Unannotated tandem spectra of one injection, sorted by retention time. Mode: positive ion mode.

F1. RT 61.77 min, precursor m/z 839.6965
184.0679 100
468.5615 47
469.5557 67
470.5564 20
654.6381 19
656.6480 6
779.7162 12
780.6478 34
821.7948 27

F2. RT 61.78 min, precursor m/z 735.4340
184.0613 53
185.1433 5
322.0253 26
361.4005 37
379.4065 100
592.6752 4
593.6783 7
594.6450 13
716.8704 5
718.3313 53

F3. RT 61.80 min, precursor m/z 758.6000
97.1007 6
184.0729 100
366.3063 6
367.3183 9
368.3230 12
369.3263 8
393.3349 15
394.3384 31
395.3417 23
617.5853 32

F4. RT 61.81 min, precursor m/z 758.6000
184.0766 7
364.2852 16
365.2991 20
366.2776 11
391.3022 10
392.3426 9
393.3171 8
394.3429 9
617.6276 100
740.6567 13

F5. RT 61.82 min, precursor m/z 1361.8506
226.0683 4
388.1204 11
730.2365 4
996.7281 96
997.7315 58
1158.7815 28
1159.7834 20
1361.8595 100

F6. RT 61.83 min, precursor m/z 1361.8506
730.3555 10
996.9341 100
997.9359 92
998.9384 21
1158.9969 63
1160.0004 69
1160.9785 19

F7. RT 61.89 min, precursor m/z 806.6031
95.0850 17
119.0852 21
133.1009 17
203.1791 22
348.3619 23
361.2729 100
387.2882 23
392.2916 16
415.3197 51
446.3384 46

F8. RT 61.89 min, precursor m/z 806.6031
361.3065 15
387.3744 4
392.3444 31
415.3975 12
420.4061 12
446.4011 100
665.6923 11
788.7230 18

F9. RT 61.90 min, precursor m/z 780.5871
361.2700 20
389.3169 6
392.3203 16
420.3358 100
639.5963 4
762.6417 17

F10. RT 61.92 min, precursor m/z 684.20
149.0446 26
221.0840 45
225.0426 27
281.0505 18
285.0091 16
341.0170 100
355.0694 67
359.0277 71
400.9839 15
429.0876 40

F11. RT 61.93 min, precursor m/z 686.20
149.0445 47
221.0838 66
341.0166 94
342.0171 56
343.0145 100
355.0692 58
357.0664 68
359.0275 66
361.0251 72
431.0856 51

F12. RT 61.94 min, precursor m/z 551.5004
123.1006 10
137.1120 8
151.1344 7
165.1609 5
221.2317 11
239.2207 90
495.2491 100
532.6561 7
533.5601 26
534.5724 17

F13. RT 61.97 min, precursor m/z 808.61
362.3101 15
392.3518 26
393.3189 31
416.3423 14
421.3375 17
446.4261 63
447.3629 100
448.3219 61
667.6408 61
790.6985 38

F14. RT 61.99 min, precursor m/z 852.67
184.0416 100
185.0262 22
186.0482 7
468.5395 9
711.6603 8
793.6360 11

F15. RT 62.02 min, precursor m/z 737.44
322.0018 16
324.0679 19
361.3945 39
363.3701 23
379.3725 100
380.3710 55
381.3568 72
718.4978 16
719.8888 39
720.5829 85

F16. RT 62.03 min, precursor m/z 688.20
149.0445 38
221.0838 48
223.0802 42
283.2628 45
341.0170 41
343.0145 100
344.0139 45
345.0125 40
357.0668 70
361.0253 76

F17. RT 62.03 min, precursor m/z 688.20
283.2345 22
311.3093 17
343.0943 15
357.0935 22
429.0729 14
430.0762 23
431.0842 100
432.0930 64
433.0449 91
671.5861 28

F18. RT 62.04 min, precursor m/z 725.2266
351.4017 21
361.2700 25
362.2729 18
364.2533 100
365.2675 40
668.6196 15
669.4969 52
706.7668 27
707.6356 67
708.4828 48

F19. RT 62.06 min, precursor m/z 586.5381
134.8347 6
209.9780 6
264.2674 30
357.3543 17
358.3585 13
408.4184 31
468.5104 13
469.5165 100
523.5684 10
550.5098 7

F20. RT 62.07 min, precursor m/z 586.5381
264.2625 10
313.2538 100
408.4594 19
468.6520 14
523.5554 20
550.4330 6
551.5274 84
567.7383 9
568.5909 87
569.5055 58

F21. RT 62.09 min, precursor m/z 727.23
364.2468 36
388.3984 22
419.3725 22
475.3110 52
596.7836 31
669.7021 19
670.6927 21
671.6753 26
709.7504 100
710.5527 25

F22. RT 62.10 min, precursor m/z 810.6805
184.0949 17
468.5675 4
627.6299 4
630.7103 21
648.6612 8
668.8284 3
669.7189 23
750.6936 31
751.6938 53
792.7583 100

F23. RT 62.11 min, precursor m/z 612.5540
264.2678 100
324.3617 43
384.3827 52
412.4141 98
440.4448 66
454.4602 75
482.4916 56
496.5074 48
552.5697 53
566.5862 62

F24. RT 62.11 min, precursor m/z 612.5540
264.3191 16
313.3004 72
339.3190 65
440.5155 11
454.5152 12
552.6493 10
566.7463 11
577.5931 71
594.7518 100
595.6010 70

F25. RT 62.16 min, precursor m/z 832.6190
361.2778 9
387.3161 24
415.3516 3
418.3395 11
446.3502 100
470.3760 4
472.3827 68
691.6379 9
814.7039 24

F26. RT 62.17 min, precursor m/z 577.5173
95.0850 63
97.1007 33
109.1008 50
111.1164 16
121.1008 20
123.1165 26
135.1165 21
239.2364 14
265.2519 22
577.5168 100

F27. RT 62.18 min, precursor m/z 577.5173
151.0920 18
239.2180 55
247.2495 26
265.2293 100
313.2945 35
321.3661 26
503.4544 14
521.3698 30
558.5645 17
559.5843 98

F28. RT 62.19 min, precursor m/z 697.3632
305.3587 14
311.3520 4
323.2813 77
340.0417 23
566.6335 7
585.4817 3
639.6732 4
641.5114 28
678.6935 16
680.1475 100

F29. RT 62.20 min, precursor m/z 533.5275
95.0850 63
97.1006 34
109.1008 100
113.0593 86
123.0800 31
123.1164 87
137.0958 38
137.1321 61
151.1114 27
151.1477 52

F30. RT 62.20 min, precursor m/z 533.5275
267.2083 18
281.2614 16
295.2367 17
309.2633 20
323.2941 18
351.3317 20
365.3355 20
393.4455 17
407.4444 17
515.5140 100

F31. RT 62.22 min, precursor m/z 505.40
123.1069 9
125.0888 7
137.1646 8
151.1860 16
193.2378 8
338.4075 19
339.4055 46
447.4664 8
486.5176 8
487.5293 100

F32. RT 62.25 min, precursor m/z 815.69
184.0031 100
185.0509 24
186.0851 6
630.5839 7
797.7007 27

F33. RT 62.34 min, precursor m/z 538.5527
123.1156 5
167.1143 5
239.2280 9
267.2788 9
300.3141 3
485.5663 11
503.5161 100
504.5286 3
520.6776 28
521.5704 33

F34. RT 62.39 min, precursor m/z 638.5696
283.2625 15
310.3097 100
311.3141 91
353.3517 35
354.3580 39
355.3392 19
371.3625 58
372.3654 72
620.6180 43
621.6004 13

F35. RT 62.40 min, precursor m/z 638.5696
310.3756 3
311.3415 5
339.3384 27
353.4266 18
354.4131 21
371.4350 3
372.3985 3
603.6020 17
620.7046 100
621.6158 24

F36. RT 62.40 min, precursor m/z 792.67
184.0731 12
252.2683 12
264.2679 100
282.2787 12
614.6221 4

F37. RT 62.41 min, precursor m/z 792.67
184.1122 4
264.2880 45
600.6917 4
607.6697 9
612.6838 100
614.6918 14
630.7019 27

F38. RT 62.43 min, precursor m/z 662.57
287.3094 6
337.3855 11
339.3175 51
341.3222 46
361.3167 7
519.4716 20
607.4520 21
627.6385 20
644.8584 37
645.6248 100

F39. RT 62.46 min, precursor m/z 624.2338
147.0652 12
149.0445 35
207.0319 21
221.0838 100
225.0424 54
239.0944 29
281.0504 29
295.1022 36
299.0609 19
369.1209 12

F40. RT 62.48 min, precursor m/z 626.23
149.0445 41
207.0320 21
221.0838 100
222.0843 26
223.0802 38
225.0424 54
227.0386 22
239.0944 28
281.0506 26
295.1026 24

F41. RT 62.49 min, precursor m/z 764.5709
184.0822 39
255.2117 10
256.2815 8
467.4227 55
491.4065 100
575.5685 44
579.6251 36
729.6530 10
746.8281 9
747.8190 17

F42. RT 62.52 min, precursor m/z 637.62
310.3096 86
311.2937 4
353.3516 56
354.3355 17
371.3623 100
619.6125 39
620.5964 6
637.6227 34

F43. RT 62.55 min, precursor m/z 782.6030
95.0851 12
109.1009 8
184.0730 7
266.2838 7
294.3148 9
364.2604 13
391.3202 100
392.2918 18
393.3354 16
419.3512 76

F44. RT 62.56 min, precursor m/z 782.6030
266.3124 4
364.2941 69
390.3792 16
391.4497 40
392.3268 100
393.4149 6
419.3991 33
470.3688 7
641.6564 35
764.6653 28

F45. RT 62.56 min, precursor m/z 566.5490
267.2677 12
282.2787 100
283.2629 4
300.2891 35
310.3098 81
311.2915 3
328.3204 27

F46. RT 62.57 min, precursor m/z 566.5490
267.3293 5
282.3053 100
300.3092 35
310.3132 84
328.3343 30

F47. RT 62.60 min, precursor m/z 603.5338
236.2664 15
247.2686 22
264.3107 32
265.2574 100
321.3043 22
339.3293 32
529.5059 28
547.5305 11
584.6204 51
585.6307 85

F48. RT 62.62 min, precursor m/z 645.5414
189.1543 7
203.1517 13
259.2317 7
269.2335 27
287.1960 100
287.8382 3
341.3257 79
343.3349 4
361.2921 24
627.5972 78

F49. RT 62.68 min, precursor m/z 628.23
223.1015 15
269.2512 18
287.2342 16
297.1093 21
341.3264 100
342.3167 24
371.1512 18
373.1051 12
609.5858 13
611.0844 80

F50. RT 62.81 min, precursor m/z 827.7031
184.0579 100
185.0428 15
643.6623 6
687.6948 14
785.6711 4
810.7720 25

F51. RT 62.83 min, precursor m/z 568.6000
282.3418 65
283.3237 100
284.3059 50
300.3602 81
301.3755 42
302.3278 16
310.3452 28
311.3785 56
329.3852 16
550.6618 36

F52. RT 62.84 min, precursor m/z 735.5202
184.0729 100
185.0764 13
322.0128 5

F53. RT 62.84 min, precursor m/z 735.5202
184.0460 86
185.0453 10
322.0008 78
361.3889 36
379.3258 100
594.5652 4
716.7101 16
717.7778 35
718.4554 76

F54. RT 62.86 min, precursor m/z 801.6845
184.0697 100
185.0106 12
661.6379 22
783.8162 4
784.7557 19

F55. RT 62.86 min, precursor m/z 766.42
124.9988 5
184.0729 80
236.2369 5
264.2674 18
294.3146 100
295.3179 93
296.3203 14
340.3202 6
649.4955 5
668.4683 7

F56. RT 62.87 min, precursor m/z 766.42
184.1394 43
294.3311 44
295.3338 38
581.6450 21
586.5665 29
625.5425 100
710.6221 27
723.6733 41
748.7266 46
749.7151 27

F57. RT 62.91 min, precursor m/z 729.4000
335.3583 26
342.0345 26
343.0797 12
351.3399 33
353.3911 94
354.4210 18
355.3629 10
710.7384 15
711.7476 67
712.4266 100

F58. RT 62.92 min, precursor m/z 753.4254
364.2938 50
365.3155 31
390.2970 34
392.3348 100
393.3127 68
612.6812 71
697.5978 48
734.7185 38
735.7020 86
736.5092 36

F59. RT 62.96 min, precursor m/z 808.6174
363.3241 8
390.2818 58
391.3085 27
392.2770 69
417.3775 32
418.3050 100
419.3279 25
446.3426 37
667.5869 34
790.6595 40

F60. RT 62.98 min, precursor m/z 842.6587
184.0747 100
185.0264 12
658.6857 12
825.8854 3

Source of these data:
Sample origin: Homo sapiens
Mass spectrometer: LTQ Orbitrap Velos
This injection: time: 0 h; method: lipidomics, positive mode, HSS T3 column, LTQ Orbitrap Velos; treatment: icMERS-CoV infection; material: primary human microvascular endothelial cells; extract: MPLEx chloroform phase (lipids)
Data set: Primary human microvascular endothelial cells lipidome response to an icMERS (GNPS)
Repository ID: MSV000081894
